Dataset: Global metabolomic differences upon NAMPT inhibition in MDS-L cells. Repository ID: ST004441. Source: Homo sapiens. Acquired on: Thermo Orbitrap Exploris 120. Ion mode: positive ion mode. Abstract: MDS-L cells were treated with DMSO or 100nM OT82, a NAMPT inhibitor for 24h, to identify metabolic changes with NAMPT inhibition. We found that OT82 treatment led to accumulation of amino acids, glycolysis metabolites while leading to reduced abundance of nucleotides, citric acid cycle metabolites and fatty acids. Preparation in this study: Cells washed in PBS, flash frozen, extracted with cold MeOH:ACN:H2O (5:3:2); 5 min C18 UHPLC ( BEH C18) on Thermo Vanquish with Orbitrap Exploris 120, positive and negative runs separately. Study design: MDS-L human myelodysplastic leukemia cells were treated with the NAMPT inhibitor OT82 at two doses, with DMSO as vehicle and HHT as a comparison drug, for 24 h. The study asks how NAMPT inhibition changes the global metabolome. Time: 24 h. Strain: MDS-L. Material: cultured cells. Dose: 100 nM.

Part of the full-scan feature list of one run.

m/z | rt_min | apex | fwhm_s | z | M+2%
174.977 | 1.45 | 5.0e4 | 38 | - | -
161.970 | 1.45 | 8.4e4 | 22 | - | -
299.062 | 1.45 | 5.6e4 | 18 | - | -
167.055 | 1.45 | 3.8e4 | 46 | - | -
138.480 | 1.45 | 3.3e4 | 6 | - | -
114.017 | 1.45 | 3.3e4 | 14 | - | -
172.996 | 1.45 | 3.2e4 | 5 | - | -
122.019 | 1.45 | 3.0e4 | 30 | - | -
68.993 | 1.46 | 3.6e5 | 4 | - | -
113.029 | 1.46 | 4.9e4 | 3 | - | -
200.972 | 1.46 | 3.3e5 | 52 | 1 | -
115.964 | 1.46 | 2.0e5 | 7 | - | -
170.488 | 1.46 | 3.8e4 | 39 | - | -
177.980 | 1.46 | 3.7e4 | 28 | - | -
246.370 | 1.46 | 3.5e4 | 15 | - | -
160.972 | 1.47 | 5.1e4 | 23 | - | -
132.004 | 1.47 | 4.5e4 | 10 | - | -
104.542 | 1.48 | 6.8e4 | 31 | - | -
272.894 | 1.48 | 3.1e4 | 12 | - | -
156.966 | 1.48 | 2.2e5 | 19 | - | -
98.016 | 1.48 | 6.7e4 | 3 | - | -
101.012 | 1.48 | 6.5e4 | 4 | - | -
135.081 | 1.48 | 5.2e4 | 55 | - | -
188.979 | 1.48 | 3.0e4 | 14 | - | -
299.258 | 1.48 | 3.0e4 | 22 | - | -
68.993 | 1.49 | 3.4e5 | 3 | - | -
119.029 | 1.49 | 6.7e4 | 2 | - | -
87.044 | 1.49 | 4.7e4 | 26 | - | -
155.107 | 1.49 | 3.0e4 | 31 | - | -
236.939 | 1.49 | 1.5e5 | 39 | - | -
208.944 | 1.49 | 4.2e4 | 37 | - | -
343.212 | 1.50 | 3.3e5 | 67 | - | -
146.053 | 1.50 | 4.2e4 | 35 | - | -
117.982 | 1.50 | 3.9e4 | 2 | - | -
243.159 | 1.50 | 3.2e4 | 4 | - | -
87.506 | 1.50 | 4.4e4 | 2 | - | -
118.050 | 1.51 | 5.7e4 | 41 | - | -
159.113 | 1.51 | 3.7e4 | 49 | - | -
146.980 | 1.51 | 5.1e4 | 24 | - | -
113.029 | 1.52 | 4.0e4 | 3 | - | -
119.029 | 1.52 | 6.9e4 | 2 | - | -
255.376 | 1.52 | 1.2e5 | 26 | - | -
259.402 | 1.52 | 5.9e4 | 5 | - | -
106.086 | 1.52 | 5.1e4 | 48 | - | -
261.891 | 1.52 | 4.8e4 | 3 | - | -
254.378 | 1.52 | 3.7e4 | 15 | - | -
519.139 | 1.52 | 3.3e4 | 24 | - | -
68.993 | 1.53 | 3.3e5 | 2 | - | -
85.029 | 1.53 | 3.6e4 | 15 | - | -
98.016 | 1.53 | 5.2e4 | 3 | - | -
82.022 | 1.53 | 4.3e4 | 6 | - | -
79.997 | 1.53 | 3.2e4 | 12 | - | -
117.982 | 1.54 | 4.3e4 | 7 | - | -
173.960 | 1.54 | 3.7e4 | 7 | - | -
154.086 | 1.54 | 2.9e4 | 15 | - | -
170.096 | 1.54 | 1.6e5 | 65 | - | -
139.982 | 1.54 | 5.5e4 | 30 | - | -
163.940 | 1.54 | 4.3e4 | 33 | - | -
163.133 | 1.54 | 3.3e4 | 18 | - | -
95.044 | 1.54 | 3.1e4 | 2 | - | -
235.960 | 1.56 | 2.9e4 | 12 | - | -
184.986 | 1.56 | 3.6e5 | 19 | - | -
68.993 | 1.56 | 3.0e5 | 1 | - | -
101.012 | 1.56 | 6.9e4 | 2 | - | -
172.996 | 1.56 | 3.2e4 | 2 | - | -
159.965 | 1.57 | 1.3e5 | 42 | - | -
127.039 | 1.57 | 4.1e5 | 67 | - | -
102.055 | 1.57 | 1.7e5 | 67 | - | -
91.028 | 1.57 | 1.3e5 | 26 | - | -
113.029 | 1.57 | 3.8e4 | 4 | - | -
608.089 | 1.59 | 3.0e4 | 25 | - | -
87.505 | 1.59 | 3.6e4 | 5 | - | -
146.165 | 1.59 | 3.3e4 | 35 | - | -
119.029 | 1.60 | 5.8e4 | 3 | - | -
252.886 | 1.60 | 4.7e4 | 14 | - | -
283.370 | 1.60 | 3.6e4 | 15 | - | -
292.877 | 1.60 | 3.4e4 | 16 | - | -
266.884 | 1.60 | 1.1e5 | 23 | - | -
96.045 | 1.61 | 3.8e4 | 38 | - | -
101.012 | 1.61 | 5.9e4 | 3 | - | -
292.376 | 1.62 | 1.6e5 | 32 | - | -
187.960 | 1.62 | 5.2e4 | 33 | - | -
172.996 | 1.62 | 3.4e4 | 4 | - | -
156.966 | 1.62 | 2.0e5 | 14 | - | -
119.029 | 1.63 | 4.1e4 | 5 | - | -
293.855 | 1.63 | 3.2e4 | 7 | - | -
101.012 | 1.65 | 7.1e4 | 4 | - | -
100.014 | 1.66 | 1.7e5 | 11 | - | -
113.030 | 1.66 | 3.5e4 | 9 | - | -
83.039 | 1.66 | 3.4e4 | 10 | - | -
141.055 | 1.66 | 3.2e4 | 16 | - | -
156.102 | 1.66 | 2.9e4 | 19 | - | -
76.039 | 1.66 | 8.9e4 | 38 | - | -
441.189 | 1.66 | 3.4e4 | 21 | - | -
143.034 | 1.67 | 1.2e5 | 65 | - | -
204.967 | 1.68 | 1.3e5 | 38 | - | -
265.886 | 1.68 | 3.2e4 | 4 | - | -
150.457 | 1.68 | 3.1e4 | 6 | - | -
275.889 | 1.68 | 1.8e5 | 39 | - | -
184.961 | 1.68 | 7.7e4 | 37 | - | -
111.044 | 1.68 | 3.5e4 | 14 | - | -
156.066 | 1.68 | 3.3e4 | 57 | - | -
146.081 | 1.69 | 4.4e4 | 52 | - | -
140.071 | 1.69 | 3.1e4 | 9 | - | -
129.055 | 1.69 | 6.2e4 | 5 | - | -
194.118 | 1.70 | 3.5e5 | 2 | 1 | -
224.128 | 1.70 | 4.1e4 | 16 | - | -
811.860 | 1.70 | 9.8e4 | 1 | - | -
812.290 | 1.70 | 6.8e4 | 1 | - | -
812.147 | 1.71 | 6.6e4 | 1 | - | -
210.113 | 1.71 | 5.2e4 | 2 | - | -
112.112 | 1.71 | 3.7e4 | 4 | - | -
242.100 | 1.71 | 8.5e4 | 2 | - | -
113.035 | 1.71 | 3.3e4 | 37 | - | -
247.167 | 1.71 | 4.2e5 | 1 | 1 | -
112.520 | 1.71 | 6.5e4 | 3 | - | -
151.096 | 1.71 | 3.5e4 | 1 | - | -
149.956 | 1.72 | 4.2e5 | 15 | - | -
173.078 | 1.72 | 2.0e5 | 2 | - | -
178.123 | 1.72 | 7.4e4 | 1 | - | -
208.133 | 1.72 | 4.4e4 | 1 | - | -
283.370 | 1.72 | 4.0e4 | 4 | - | -
303.884 | 1.72 | 3.2e5 | 22 | - | -
148.958 | 1.72 | 5.9e4 | 6 | - | -
199.988 | 1.73 | 4.3e5 | 42 | - | -
243.183 | 1.73 | 8.1e4 | 1 | - | -
147.031 | 1.73 | 6.6e4 | 7 | - | -
227.983 | 1.73 | 6.1e4 | 13 | - | -
184.058 | 1.73 | 5.4e4 | 4 | - | -
256.850 | 1.73 | 1.0e5 | 1 | 3 | -
302.196 | 1.73 | 8.8e4 | 1 | - | -
384.772 | 1.73 | 5.7e4 | 1 | - | -
230.140 | 1.73 | 5.6e4 | 2 | - | -
98.016 | 1.73 | 3.8e4 | 4 | - | -
710.507 | 1.74 | 2.0e5 | 1 | - | -
621.194 | 1.74 | 1.9e5 | 1 | - | -
263.684 | 1.74 | 1.8e5 | 1 | - | -
351.243 | 1.74 | 7.7e4 | 1 | - | -
526.361 | 1.74 | 5.4e4 | 1 | - | -
271.227 | 1.74 | 4.9e4 | 37 | - | -
712.363 | 1.74 | 4.7e5 | 1 | - | -
217.105 | 1.74 | 4.5e5 | 1 | - | -
712.220 | 1.74 | 4.5e5 | 1 | - | -
712.077 | 1.74 | 4.2e5 | 1 | - | -
712.507 | 1.74 | 3.9e5 | 1 | - | -
830.589 | 1.74 | 3.7e5 | 1 | 3 | -
712.650 | 1.74 | 3.1e5 | 1 | - | -
710.365 | 1.74 | 3.0e5 | 1 | - | -
621.444 | 1.74 | 2.9e5 | 1 | - | -
828.591 | 1.74 | 2.4e5 | 1 | - | -
195.123 | 1.74 | 2.2e5 | 1 | - | -
623.193 | 1.74 | 1.8e5 | 1 | - | -
623.444 | 1.74 | 1.8e5 | 1 | - | -
623.569 | 1.74 | 1.4e5 | 1 | - | -
830.421 | 1.74 | 1.4e5 | 1 | - | -
267.784 | 1.74 | 1.2e5 | 1 | - | -
334.479 | 1.74 | 1.0e5 | 1 | - | -
857.001 | 1.74 | 8.6e4 | 1 | - | -
192.138 | 1.74 | 8.3e4 | 1 | - | -
166.086 | 1.74 | 7.5e4 | 2 | - | -
324.621 | 1.74 | 7.2e4 | 1 | - | -
268.186 | 1.74 | 6.6e4 | 1 | - | -
133.975 | 1.74 | 6.5e4 | 5 | - | -
232.154 | 1.74 | 5.7e4 | 2 | - | -
119.030 | 1.74 | 5.1e4 | 2 | - | -
298.097 | 1.75 | 3.6e5 | 1 | - | -
324.420 | 1.75 | 8.7e4 | 1 | - | -
304.865 | 1.75 | 8.1e4 | 1 | - | -
826.095 | 1.75 | 7.4e4 | 1 | 3 | -
626.129 | 1.75 | 4.0e4 | 1 | - | -
314.092 | 1.75 | 9.8e4 | 1 | - | -
158.986 | 1.75 | 9.8e4 | 5 | - | -
299.695 | 1.75 | 7.0e4 | 1 | - | -
317.882 | 1.75 | 6.5e4 | 1 | - | -
155.993 | 1.75 | 4.2e4 | 8 | - | -
292.192 | 1.75 | 3.6e5 | 1 | 2 | -
292.443 | 1.75 | 2.4e5 | 1 | - | -
290.791 | 1.75 | 2.3e5 | 1 | - | -
290.591 | 1.75 | 1.9e5 | 1 | - | -
256.175 | 1.75 | 1.9e5 | 1 | - | -
362.987 | 1.75 | 1.9e5 | 1 | - | -
347.226 | 1.75 | 1.6e5 | 1 | - | -
363.237 | 1.75 | 1.3e5 | 1 | - | -
336.887 | 1.75 | 1.3e5 | 1 | - | -
347.427 | 1.75 | 1.3e5 | 2 | - | -
389.254 | 1.75 | 1.2e5 | 1 | - | -
284.207 | 1.75 | 9.7e4 | 1 | - | -
284.185 | 1.75 | 8.9e4 | 1 | - | -
146.118 | 1.75 | 5.1e4 | 1 | - | -
301.888 | 1.75 | 4.4e4 | 13 | - | -
365.194 | 1.75 | 4.3e4 | 12 | - | -
441.788 | 1.76 | 1.4e5 | 1 | - | -
347.628 | 1.76 | 8.5e4 | 1 | - | -
101.012 | 1.76 | 8.1e4 | 6 | - | -
176.074 | 1.76 | 7.9e4 | 2 | - | -
80.049 | 1.76 | 7.4e4 | 8 | - | -
195.993 | 1.76 | 1.6e5 | 51 | - | -
300.700 | 1.76 | 1.3e5 | 1 | - | -
92.504 | 1.76 | 3.8e4 | 7 | - | -
173.081 | 1.76 | 3.1e4 | 9 | - | -
